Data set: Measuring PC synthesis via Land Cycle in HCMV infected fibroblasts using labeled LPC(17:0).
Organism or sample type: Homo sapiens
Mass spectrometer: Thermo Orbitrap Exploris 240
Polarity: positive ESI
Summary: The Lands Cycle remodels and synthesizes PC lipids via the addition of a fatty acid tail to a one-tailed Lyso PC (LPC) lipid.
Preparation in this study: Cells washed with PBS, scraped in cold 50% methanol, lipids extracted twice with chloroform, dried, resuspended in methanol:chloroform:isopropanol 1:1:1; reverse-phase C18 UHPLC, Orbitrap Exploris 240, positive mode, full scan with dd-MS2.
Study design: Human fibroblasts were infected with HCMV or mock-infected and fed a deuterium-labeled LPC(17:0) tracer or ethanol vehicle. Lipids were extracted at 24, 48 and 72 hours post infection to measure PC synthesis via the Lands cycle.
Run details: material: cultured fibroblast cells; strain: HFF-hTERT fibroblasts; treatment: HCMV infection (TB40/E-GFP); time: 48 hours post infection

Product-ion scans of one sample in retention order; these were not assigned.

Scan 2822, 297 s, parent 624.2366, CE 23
-----
221.0853 → 70
243.0273 → 62
260.8306 → 53
287.0226 → 54
295.1034 → 100
454.0102 → 58
-----

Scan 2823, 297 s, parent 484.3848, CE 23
-----
78.9846 → 86
139.8363 → 100
202.9958 → 80
372.4614 → 89
454.7134 → 78
-----

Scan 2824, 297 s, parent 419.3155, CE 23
-----
125.8619 → 10
132.9952 → 10
301.1832 → 10
307.1095 → 21
320.7757 → 12
339.1735 → 11
363.1723 → 100
-----

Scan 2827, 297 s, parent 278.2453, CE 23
-----
67.9108 → 10
93.0248 → 9
103.8666 → 10
126.1506 → 10
135.8497 → 9
170.1161 → 10
209.2673 → 9
278.2458 → 100
-----

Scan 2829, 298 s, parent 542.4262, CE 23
-----
58.9539 → 54
89.0597 → 95
128.8673 → 53
168.2149 → 75
177.1124 → 100
397.6677 → 72
538.5081 → 68
-----

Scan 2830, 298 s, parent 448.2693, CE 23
-----
59.0530 → 63
95.0716 → 51
166.8972 → 50
202.0657 → 100
292.1634 → 67
422.7625 → 61
432.8379 → 58
-----

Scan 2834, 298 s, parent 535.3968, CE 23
-----
240.2780 → 2
281.0518 → 2
299.0625 → 5
311.9472 → 2
414.1898 → 2
415.0354 → 2
503.1058 → 2
535.3965 → 100
-----

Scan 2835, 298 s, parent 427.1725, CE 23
-----
50.0489 → 7
88.0563 → 8
102.9278 → 8
109.9563 → 7
172.9638 → 7
237.7279 → 7
249.2888 → 6
408.1758 → 8
427.1730 → 100
-----

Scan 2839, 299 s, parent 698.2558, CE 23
-----
108.9861 → 35
221.0853 → 41
232.9378 → 36
239.0945 → 67
295.1031 → 100
350.0258 → 34
369.1232 → 69
452.3920 → 35
577.9210 → 41
-----

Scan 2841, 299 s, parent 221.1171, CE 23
-----
51.0780 → 4
74.0510 → 4
90.9767 → 12
198.0382 → 4
221.1171 → 100
-----

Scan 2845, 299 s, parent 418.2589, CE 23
-----
50.3335 → 71
52.1841 → 74
61.8796 → 76
63.3274 → 85
77.8504 → 70
86.1954 → 78
101.6000 → 74
124.4600 → 90
295.5960 → 80
363.1719 → 100
-----

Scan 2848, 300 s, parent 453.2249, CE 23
-----
82.9652 → 11
104.9217 → 10
114.1127 → 11
167.8537 → 11
195.9037 → 10
254.1256 → 13
264.7043 → 10
287.7220 → 11
453.2235 → 100
-----

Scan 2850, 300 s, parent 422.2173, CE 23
-----
68.9398 → 46
102.8485 → 56
117.8630 → 48
191.1087 → 52
202.0655 → 100
293.7642 → 51
340.0323 → 53
395.6683 → 47
-----

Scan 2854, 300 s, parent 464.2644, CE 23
-----
68.9429 → 82
123.1414 → 85
296.9885 → 85
376.8683 → 95
451.2314 → 100
-----

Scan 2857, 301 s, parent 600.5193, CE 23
-----
136.0817 → 99
267.0860 → 92
329.7701 → 86
364.1282 → 100
571.5474 → 98
-----

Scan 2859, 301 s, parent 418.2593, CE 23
-----
82.8874 → 11
174.8860 → 11
307.1089 → 22
337.1228 → 13
363.1722 → 100
-----

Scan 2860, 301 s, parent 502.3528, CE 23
-----
128.9481 → 50
129.9650 → 61
195.0699 → 52
202.0656 → 90
206.2307 → 53
212.7787 → 57
251.2214 → 52
258.0338 → 48
287.9274 → 48
299.0623 → 100
302.8630 → 48
415.0360 → 68
-----

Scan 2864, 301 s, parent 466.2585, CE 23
-----
96.9591 → 97
106.0364 → 96
133.9364 → 96
138.1416 → 94
166.8387 → 100
209.2184 → 97
242.1438 → 97
242.1609 → 97
244.3060 → 95
272.1682 → 90
286.2290 → 99
320.8430 → 84
343.9237 → 96
-----

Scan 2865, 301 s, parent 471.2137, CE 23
-----
51.9963 → 7
70.0367 → 7
116.1578 → 7
471.2136 → 100
-----

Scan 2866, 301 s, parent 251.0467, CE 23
-----
117.0911 → 8
135.0802 → 13
136.9492 → 3
220.1815 → 3
251.0467 → 100
-----

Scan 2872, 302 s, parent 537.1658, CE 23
-----
145.8457 → 79
256.0511 → 83
300.0631 → 84
309.0148 → 74
387.0510 → 78
473.7109 → 79
514.3759 → 100
-----

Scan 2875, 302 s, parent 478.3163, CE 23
-----
85.0590 → 51
169.8809 → 58
202.0656 → 100
272.1144 → 50
300.0904 → 58
328.7204 → 55
435.0114 → 61
-----

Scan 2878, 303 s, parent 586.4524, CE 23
-----
89.0598 → 100
120.9595 → 45
125.9314 → 45
133.0860 → 79
242.9494 → 42
361.7751 → 53
386.3672 → 45
445.2731 → 48
-----

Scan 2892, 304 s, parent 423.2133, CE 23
-----
76.5216 → 3
89.0596 → 3
186.6771 → 3
330.4164 → 3
423.2139 → 100
-----

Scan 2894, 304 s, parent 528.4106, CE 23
-----
89.0598 → 100
218.9355 → 73
240.2586 → 71
311.9247 → 63
334.2246 → 66
-----

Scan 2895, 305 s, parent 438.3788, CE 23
-----
66.7637 → 90
91.1820 → 82
97.6625 → 100
101.9029 → 91
135.6865 → 88
137.8574 → 75
154.7796 → 89
208.4910 → 92
210.2147 → 88
219.3978 → 98
243.5533 → 82
-----

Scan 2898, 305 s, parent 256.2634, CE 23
-----
256.2631 → 100
-----

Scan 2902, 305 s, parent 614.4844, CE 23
-----
81.8684 → 40
89.0598 → 39
102.1277 → 41
133.0861 → 100
199.8469 → 34
312.6673 → 37
357.0710 → 64
413.2808 → 41
415.2540 → 72
614.4846 → 44
-----

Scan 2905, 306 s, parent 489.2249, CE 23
-----
96.9928 → 3
102.1004 → 2
102.9482 → 3
418.9975 → 3
489.2256 → 100
-----

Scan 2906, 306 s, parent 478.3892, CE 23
-----
202.0657 → 100
226.7500 → 47
304.9025 → 55
356.0477 → 48
410.4996 → 49
-----

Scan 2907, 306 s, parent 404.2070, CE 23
-----
99.0910 → 87
110.0760 → 100
117.8671 → 82
126.1057 → 70
173.0202 → 72
182.1316 → 86
-----

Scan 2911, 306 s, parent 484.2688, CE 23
-----
91.9737 → 18
133.0861 → 26
244.1138 → 20
268.7877 → 18
467.3584 → 40
484.2743 → 100
-----

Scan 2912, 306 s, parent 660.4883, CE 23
-----
86.9490 → 98
99.0624 → 100
169.9966 → 97
184.0995 → 89
201.7965 → 88
245.0407 → 92
322.7145 → 88
456.9491 → 84
457.2067 → 95
-----

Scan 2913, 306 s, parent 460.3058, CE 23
-----
86.0097 → 50
202.0656 → 100
296.7311 → 54
308.6766 → 53
-----

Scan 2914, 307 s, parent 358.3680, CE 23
-----
52.8999 → 5
135.9607 → 5
358.3681 → 100
-----

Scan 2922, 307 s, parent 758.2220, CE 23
-----
149.0446 → 8
167.0556 → 11
221.0846 → 12
225.0432 → 10
239.0949 → 20
281.0511 → 29
295.1035 → 9
299.0616 → 100
341.0187 → 9
355.0703 → 39
359.0284 → 32
415.0359 → 38
429.0885 → 55
503.1066 → 45
-----

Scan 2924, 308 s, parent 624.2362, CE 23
-----
91.9949 → 75
147.8145 → 76
221.0834 → 94
239.0946 → 100
429.2362 → 70
447.7385 → 80
577.6257 → 77
-----

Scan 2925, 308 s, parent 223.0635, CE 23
-----
81.8938 → 12
91.9305 → 15
223.0640 → 100
-----

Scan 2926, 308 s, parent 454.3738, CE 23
-----
56.0071 → 79
83.9439 → 67
94.9789 → 100
108.1352 → 87
133.0859 → 100
137.0633 → 71
205.9964 → 83
210.2081 → 76
247.1003 → 79
-----

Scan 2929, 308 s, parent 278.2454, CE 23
-----
50.0547 → 8
266.8430 → 9
278.2455 → 100
-----

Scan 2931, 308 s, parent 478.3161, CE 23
-----
76.8064 → 97
87.9313 → 86
109.7358 → 91
163.7588 → 100
363.5059 → 93
419.8688 → 87
-----

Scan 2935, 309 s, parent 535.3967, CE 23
-----
281.0504 → 1
299.0619 → 1
369.2997 → 1
503.1064 → 1
535.3963 → 100
-----

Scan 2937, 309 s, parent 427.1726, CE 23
-----
140.8957 → 8
427.1723 → 100
-----

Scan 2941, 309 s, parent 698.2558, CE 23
-----
202.0657 → 91
209.9995 → 56
239.0955 → 100
283.2255 → 59
295.1034 → 98
369.1221 → 85
396.2092 → 62
-----

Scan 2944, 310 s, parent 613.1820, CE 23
-----
127.1241 → 37
216.9908 → 39
338.2124 → 33
356.0708 → 100
357.0692 → 67
358.0687 → 98
500.7718 → 40
539.5082 → 42
-----

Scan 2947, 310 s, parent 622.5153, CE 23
-----
104.9966 → 5
313.1680 → 5
604.5028 → 6
622.5151 → 100
-----

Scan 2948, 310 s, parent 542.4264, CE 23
-----
133.0862 → 100
275.7997 → 57
355.9462 → 47
525.3979 → 82
-----

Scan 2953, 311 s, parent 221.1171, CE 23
-----
63.9974 → 5
69.9280 → 4
90.9767 → 19
101.8988 → 5
142.9545 → 5
145.1473 → 5
154.0516 → 5
179.0685 → 5
193.1215 → 5
221.1172 → 100
-----

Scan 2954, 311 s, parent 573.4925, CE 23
-----
64.9386 → 91
97.0514 → 100
114.0218 → 95
120.0996 → 88
120.1052 → 91
378.1617 → 84
-----

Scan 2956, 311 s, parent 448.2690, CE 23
-----
52.9544 → 72
194.0715 → 74
427.3658 → 67
430.1490 → 100
432.0878 → 70
-----

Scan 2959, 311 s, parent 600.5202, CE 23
-----
64.9896 → 100
88.9776 → 80
106.9875 → 79
115.0631 → 78
-----

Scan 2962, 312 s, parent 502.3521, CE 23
-----
63.9593 → 46
93.1215 → 46
193.1351 → 54
321.6901 → 50
415.0374 → 100
-----

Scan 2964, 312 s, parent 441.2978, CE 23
-----
202.0657 → 11
441.2977 → 100
-----

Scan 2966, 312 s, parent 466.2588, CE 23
-----
52.3300 → 87
64.1714 → 81
74.3871 → 81
77.3065 → 100
89.5677 → 81
90.4835 → 78
98.2074 → 88
166.4604 → 81
200.0656 → 93
-----

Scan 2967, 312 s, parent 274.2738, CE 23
-----
57.0584 → 5
59.0897 → 5
77.0321 → 4
125.0346 → 5
129.9754 → 5
159.1651 → 5
234.0615 → 5
274.2740 → 100
-----

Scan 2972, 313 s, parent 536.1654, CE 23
-----
87.0583 → 23
95.9559 → 25
103.9553 → 27
115.0372 → 23
281.0505 → 71
299.0615 → 100
360.3036 → 26
382.9378 → 28
415.0381 → 32
-----

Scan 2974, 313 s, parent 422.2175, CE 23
-----
92.0098 → 97
138.0273 → 88
183.0610 → 92
231.8314 → 76
310.0306 → 100
-----

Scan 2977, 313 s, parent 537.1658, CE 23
-----
62.0580 → 73
72.0344 → 74
171.0426 → 65
236.1956 → 74
300.0614 → 100
-----

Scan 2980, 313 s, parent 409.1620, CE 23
-----
86.0533 → 11
202.0889 → 21
409.1616 → 100
-----

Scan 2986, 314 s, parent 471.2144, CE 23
-----
50.9590 → 7
135.1771 → 9
197.8306 → 9
205.2057 → 8
271.2696 → 9
295.8750 → 8
304.6900 → 8
405.3223 → 11
471.2137 → 100
-----

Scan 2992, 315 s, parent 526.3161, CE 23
-----
80.8751 → 31
133.0854 → 50
146.0590 → 29
148.1042 → 31
231.7357 → 27
237.8189 → 27
323.0684 → 34
327.2017 → 100
405.3159 → 29
-----

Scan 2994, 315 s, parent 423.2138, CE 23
-----
88.9783 → 3
257.2586 → 3
312.1789 → 3
368.0675 → 3
423.2140 → 100
-----

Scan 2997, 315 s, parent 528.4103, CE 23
-----
89.0594 → 71
133.0855 → 100
150.1792 → 66
157.0645 → 59
294.1415 → 63
-----

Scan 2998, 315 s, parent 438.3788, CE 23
-----
134.9828 → 54
202.0657 → 100
210.0834 → 55
249.1325 → 65
343.9606 → 53
404.0928 → 55
-----

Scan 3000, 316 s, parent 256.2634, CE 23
-----
256.2631 → 100
-----

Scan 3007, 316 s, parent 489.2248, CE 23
-----
65.9445 → 3
114.8864 → 3
133.1520 → 3
143.1274 → 3
153.0039 → 3
236.1151 → 3
335.0975 → 3
418.9961 → 4
419.0765 → 3
489.2252 → 100
-----

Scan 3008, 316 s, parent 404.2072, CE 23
-----
66.9604 → 79
87.8790 → 86
126.0733 → 76
147.1048 → 78
167.9558 → 89
198.8262 → 84
237.1122 → 100
255.0150 → 94
305.8331 → 92
-----

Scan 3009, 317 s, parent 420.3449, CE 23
-----
50.0019 → 6
211.1996 → 6
378.4651 → 7
420.3444 → 100
-----

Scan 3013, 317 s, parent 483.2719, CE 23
-----
128.8587 → 87
292.7975 → 93
295.7351 → 79
428.2847 → 100
437.4699 → 77
-----

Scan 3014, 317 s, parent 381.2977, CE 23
-----
88.9776 → 6
288.9359 → 6
381.2981 → 100
-----

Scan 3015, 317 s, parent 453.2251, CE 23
-----
64.0127 → 8
88.9783 → 11
272.9019 → 10
453.2243 → 100
-----

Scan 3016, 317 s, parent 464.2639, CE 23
-----
52.0440 → 94
53.8930 → 80
86.9336 → 83
120.0122 → 82
227.0741 → 91
257.3232 → 100
-----

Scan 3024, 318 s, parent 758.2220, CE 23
-----
149.0450 → 6
167.0553 → 12
184.0736 → 8
221.0844 → 14
225.0435 → 11
239.0949 → 23
281.0506 → 31
295.1035 → 10
299.0616 → 100
355.0702 → 43
359.0283 → 38
415.0367 → 34
429.0884 → 64
503.1079 → 57
-----

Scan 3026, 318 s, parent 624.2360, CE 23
-----
100.8739 → 75
113.0644 → 65
137.0398 → 67
137.8739 → 65
233.0409 → 75
239.0957 → 79
256.1837 → 70
295.1035 → 100
344.7974 → 64
369.1204 → 83
407.1158 → 64
-----

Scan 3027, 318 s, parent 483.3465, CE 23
-----
57.0224 → 33
57.9302 → 35
58.9273 → 27
128.1378 → 28
427.2851 → 100
483.3456 → 92
-----

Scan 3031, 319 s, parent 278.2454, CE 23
-----
51.0248 → 8
80.9479 → 9
85.0736 → 7
184.9898 → 7
214.9093 → 7
250.8844 → 7
278.2452 → 100
-----

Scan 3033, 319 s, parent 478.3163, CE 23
-----
89.0368 → 61
98.0365 → 58
125.8698 → 60
129.1349 → 53
194.9426 → 62
202.0658 → 100
300.0238 → 63
308.1832 → 63
328.1160 → 53
-----

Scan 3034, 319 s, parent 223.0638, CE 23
-----
50.0637 → 14
59.0035 → 12
60.0507 → 13
102.8983 → 13
123.0170 → 15
157.9583 → 14
179.9546 → 14
223.0636 → 100
-----

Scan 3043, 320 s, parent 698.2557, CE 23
-----
85.0352 → 38
101.1201 → 37
208.1406 → 41
221.0846 → 87
225.0433 → 52
239.0955 → 70
295.1024 → 100
369.1212 → 72
465.1991 → 35
530.9470 → 39
655.8046 → 37
-----

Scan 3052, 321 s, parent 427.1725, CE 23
-----
136.9783 → 7
142.9202 → 7
190.1169 → 6
230.7927 → 6
231.8248 → 7
371.2223 → 17
427.1732 → 100
-----

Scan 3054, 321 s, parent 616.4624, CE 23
-----
89.0597 → 100
102.9089 → 54
133.0858 → 91
147.1551 → 60
158.0055 → 56
520.9677 → 59
-----

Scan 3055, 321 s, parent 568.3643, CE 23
-----
64.4942 → 78
66.2669 → 95
67.5690 → 100
72.3734 → 95
83.9374 → 84
108.1946 → 92
155.2588 → 95
302.0865 → 85
354.7437 → 80
-----

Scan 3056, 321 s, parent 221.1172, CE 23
-----
90.9768 → 13
135.1566 → 5
196.9033 → 4
206.9905 → 5
221.1173 → 100
-----

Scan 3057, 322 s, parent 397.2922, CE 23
-----
51.0799 → 37
81.0697 → 42
127.1117 → 94
130.0725 → 33
154.9207 → 34
155.1426 → 52
198.2207 → 36
201.9100 → 33
227.7578 → 32
247.0083 → 38
397.2920 → 100
-----

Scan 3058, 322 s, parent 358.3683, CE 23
-----
202.0657 → 11
358.3679 → 100
-----

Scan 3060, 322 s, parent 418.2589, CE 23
-----
50.9507 → 70
81.1097 → 69
143.0043 → 100
169.2109 → 73
210.1527 → 68
318.8432 → 81
-----

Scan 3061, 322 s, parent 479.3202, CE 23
-----
52.0208 → 65
119.0588 → 63
145.8491 → 55
202.0888 → 100
205.7870 → 60
-----

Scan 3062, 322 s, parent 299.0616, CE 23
-----
64.9082 → 31
90.0166 → 33
140.8951 → 36
225.1276 → 100
228.0147 → 37
299.0615 → 42
-----

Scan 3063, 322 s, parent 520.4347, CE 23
-----
66.9354 → 93
123.9928 → 79
165.9507 → 100
221.1417 → 97
317.3201 → 91
336.1578 → 94
475.9239 → 90
-----

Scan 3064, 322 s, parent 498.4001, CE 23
-----
54.0043 → 51
89.0598 → 59
120.9695 → 51
431.1690 → 100
-----

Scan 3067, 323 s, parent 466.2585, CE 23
-----
69.0492 → 82
277.7759 → 100
380.1382 → 82
-----
